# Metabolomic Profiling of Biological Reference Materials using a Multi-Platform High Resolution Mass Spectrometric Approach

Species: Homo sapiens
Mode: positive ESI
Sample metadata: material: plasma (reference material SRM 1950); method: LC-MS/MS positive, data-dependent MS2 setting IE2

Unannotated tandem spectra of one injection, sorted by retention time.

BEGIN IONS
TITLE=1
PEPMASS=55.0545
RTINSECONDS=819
53.0025 202
53.0389 377
55.0545 999
END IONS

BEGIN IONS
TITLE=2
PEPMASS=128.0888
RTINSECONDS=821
59.0313 54
62.9898 122
75.0261 55
77.0416 944
81.0002 131
82.0651 79
85.0067 80
93.0366 369
96.9952 48
105.0729 999
123.0836 48
128.0889 76
END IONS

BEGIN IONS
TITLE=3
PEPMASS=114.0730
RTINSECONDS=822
72.9371 999
90.9476 548
91.0572 116
108.9581 104
END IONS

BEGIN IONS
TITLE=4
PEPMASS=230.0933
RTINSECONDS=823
58.0654 45
185.0959 999
230.0934 302
END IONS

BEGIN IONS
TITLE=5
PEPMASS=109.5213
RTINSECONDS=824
77.9985 43
87.0039 999
96.0092 274
END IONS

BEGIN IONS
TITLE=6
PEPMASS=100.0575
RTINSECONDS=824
59.0314 168
61.0106 130
62.9898 60
75.0260 146
77.0416 999
79.0209 181
81.0001 83
88.0042 71
89.0018 49
93.0365 405
95.0159 71
96.9950 44
97.0094 94
98.0072 95
100.0575 198
END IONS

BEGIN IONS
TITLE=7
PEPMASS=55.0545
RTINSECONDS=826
51.0235 20
53.0025 177
53.0389 342
55.0545 999
END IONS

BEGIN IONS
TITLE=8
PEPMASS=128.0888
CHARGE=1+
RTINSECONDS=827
59.0313 62
62.9899 118
75.0260 58
77.0417 999
79.0210 44
81.0002 152
82.0651 45
85.0067 44
93.0365 366
96.9951 54
105.0729 996
128.0891 81
END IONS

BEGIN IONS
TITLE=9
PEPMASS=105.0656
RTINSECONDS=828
53.0389 143
79.0542 999
95.0490 268
103.0541 556
END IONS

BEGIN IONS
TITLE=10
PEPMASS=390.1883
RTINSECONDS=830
105.0698 999
106.0731 810
107.0765 234
184.0737 76
END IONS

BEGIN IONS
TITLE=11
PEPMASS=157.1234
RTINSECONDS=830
74.9375 247
92.9481 137
105.0730 212
106.0724 151
106.0769 83
115.9640 999
133.1041 43
133.9746 448
134.1072 108
END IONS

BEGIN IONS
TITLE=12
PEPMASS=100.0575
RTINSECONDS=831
59.0314 180
61.0106 147
62.9898 72
75.0260 147
77.0417 999
79.0210 212
81.0002 79
88.0042 52
89.0017 45
93.0366 385
95.0159 68
97.0094 50
100.0576 180
END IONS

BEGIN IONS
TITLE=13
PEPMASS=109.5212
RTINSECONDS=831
77.9985 43
87.0039 999
96.0092 279
END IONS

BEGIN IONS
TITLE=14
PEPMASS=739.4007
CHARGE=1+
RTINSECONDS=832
86.0962 45
104.1072 66
184.0731 999
185.0765 81
353.2291 595
409.1612 270
556.4702 109
END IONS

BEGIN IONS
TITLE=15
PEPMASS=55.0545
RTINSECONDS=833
53.0026 170
53.0389 414
55.0545 999
END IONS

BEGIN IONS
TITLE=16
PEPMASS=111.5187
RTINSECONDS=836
70.9418 47
88.0041 815
89.0018 453
97.0094 999
98.0071 768
106.0147 149
107.0123 96
END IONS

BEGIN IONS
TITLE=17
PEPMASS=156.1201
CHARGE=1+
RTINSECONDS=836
77.0416 102
93.0364 58
105.0729 999
133.1041 353
END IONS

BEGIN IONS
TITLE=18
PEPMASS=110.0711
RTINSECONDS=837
77.9986 46
87.0039 999
96.0092 235
110.0712 78
END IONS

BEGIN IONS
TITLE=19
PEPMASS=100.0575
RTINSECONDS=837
59.0314 151
61.0106 135
62.9898 71
75.0260 131
77.0416 999
79.0209 203
81.0002 88
93.0365 397
95.0158 60
100.0576 182
END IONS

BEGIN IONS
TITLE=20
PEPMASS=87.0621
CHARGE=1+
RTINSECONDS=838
70.0651 999
70.8928 83
77.0416 699
81.0002 135
END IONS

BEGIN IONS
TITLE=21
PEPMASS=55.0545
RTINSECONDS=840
53.0025 200
53.0388 350
55.0545 999
END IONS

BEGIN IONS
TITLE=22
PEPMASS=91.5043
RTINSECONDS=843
50.0153 59
52.0185 999
59.9304 218
65.0259 82
65.0387 44
89.0018 382
END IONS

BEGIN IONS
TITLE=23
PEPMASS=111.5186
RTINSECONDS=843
57.9351 43
70.9418 48
88.0041 769
89.0018 452
97.0094 999
98.0071 759
106.0148 115
107.0123 103
END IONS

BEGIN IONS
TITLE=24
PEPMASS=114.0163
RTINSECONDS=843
72.9371 999
86.0712 85
90.9476 625
91.0573 104
100.0058 45
108.9582 173
END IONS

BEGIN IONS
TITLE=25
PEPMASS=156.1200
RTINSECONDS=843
72.9371 211
73.9375 89
77.0416 109
90.9475 121
91.9480 62
93.0365 49
105.0729 999
113.9636 235
114.9654 219
131.9743 154
132.9765 181
133.1042 348
END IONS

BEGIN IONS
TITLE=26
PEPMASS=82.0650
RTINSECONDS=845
54.0342 99
55.0374 101
67.0418 183
80.0573 85
82.0651 999
END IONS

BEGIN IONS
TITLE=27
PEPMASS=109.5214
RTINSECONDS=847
77.9984 41
87.0039 999
96.0092 274
END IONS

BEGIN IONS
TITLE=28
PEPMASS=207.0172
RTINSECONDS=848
115.9639 999
133.9745 439
156.9901 48
165.9907 120
184.0013 327
END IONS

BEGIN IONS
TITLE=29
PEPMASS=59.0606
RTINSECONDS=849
55.0153 32
56.0078 26
59.0606 999
END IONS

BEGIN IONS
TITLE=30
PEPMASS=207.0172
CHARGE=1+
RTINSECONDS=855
115.9639 999
133.9745 466
156.9906 61
158.0106 42
165.9908 126
184.0012 342
END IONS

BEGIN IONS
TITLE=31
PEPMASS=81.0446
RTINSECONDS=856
53.0388 56
54.0341 999
79.0541 199
81.0447 486
END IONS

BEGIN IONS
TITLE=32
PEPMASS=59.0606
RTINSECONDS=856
50.0143 30
59.0605 999
END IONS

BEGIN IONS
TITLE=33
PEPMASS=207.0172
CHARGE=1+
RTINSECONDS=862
115.9639 999
133.9745 433
156.9901 53
158.0109 41
165.9906 105
184.0013 305
END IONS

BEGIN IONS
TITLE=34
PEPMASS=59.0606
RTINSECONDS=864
57.4964 26
59.0606 999
END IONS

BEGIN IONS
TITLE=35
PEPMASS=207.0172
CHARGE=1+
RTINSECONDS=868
115.9640 999
133.9745 466
156.9907 40
165.9906 95
184.0014 322
END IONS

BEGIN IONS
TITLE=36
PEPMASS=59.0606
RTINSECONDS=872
59.0495 216
59.0606 999
59.0687 288
END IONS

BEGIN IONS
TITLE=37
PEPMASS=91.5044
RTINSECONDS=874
52.0185 999
59.9305 281
65.0387 612
89.0018 412
END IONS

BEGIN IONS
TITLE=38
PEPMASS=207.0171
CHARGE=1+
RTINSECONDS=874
115.9639 999
133.9745 450
156.9901 50
165.9906 110
184.0013 293
END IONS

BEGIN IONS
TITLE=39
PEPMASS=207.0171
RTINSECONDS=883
115.9639 999
133.9745 417
156.9903 56
165.9906 110
184.0013 281
END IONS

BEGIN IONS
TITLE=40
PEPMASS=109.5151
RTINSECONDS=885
77.9985 53
87.0039 999
96.0092 259
END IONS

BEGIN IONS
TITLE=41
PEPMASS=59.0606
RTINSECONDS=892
59.0494 224
59.0605 999
59.0687 135
59.2548 45
END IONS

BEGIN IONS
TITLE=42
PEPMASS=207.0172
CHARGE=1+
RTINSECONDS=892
115.9639 999
133.9744 435
156.9904 43
165.9907 98
184.0013 304
END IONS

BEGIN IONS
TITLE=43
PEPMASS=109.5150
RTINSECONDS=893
77.9985 46
87.0039 999
96.0091 237
END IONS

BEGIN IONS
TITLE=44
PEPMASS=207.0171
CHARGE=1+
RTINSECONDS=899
115.9639 999
133.9745 459
156.9905 59
165.9907 97
184.0013 331
END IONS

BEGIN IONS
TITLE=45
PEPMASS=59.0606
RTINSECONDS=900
58.0818 35
58.6796 34
59.0605 999
59.0687 179
END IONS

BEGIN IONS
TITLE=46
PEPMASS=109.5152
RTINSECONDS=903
77.9985 53
87.0039 999
96.0091 223
END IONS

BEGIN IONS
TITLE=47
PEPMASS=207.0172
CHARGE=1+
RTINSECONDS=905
115.9640 999
133.9745 422
156.9905 64
165.9908 127
184.0014 313
END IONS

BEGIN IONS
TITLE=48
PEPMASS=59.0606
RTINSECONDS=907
55.9141 23
59.0606 999
END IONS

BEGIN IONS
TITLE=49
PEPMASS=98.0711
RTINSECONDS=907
56.0497 81
57.0449 162
60.9968 52
70.0651 114
71.0607 78
81.0449 87
94.8989 53
98.0712 999
END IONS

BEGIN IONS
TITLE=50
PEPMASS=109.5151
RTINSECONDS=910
87.0039 999
96.0092 215
END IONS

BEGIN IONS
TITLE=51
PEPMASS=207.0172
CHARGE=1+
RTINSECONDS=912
115.9639 999
133.9745 420
156.9904 53
165.9907 108
184.0012 301
END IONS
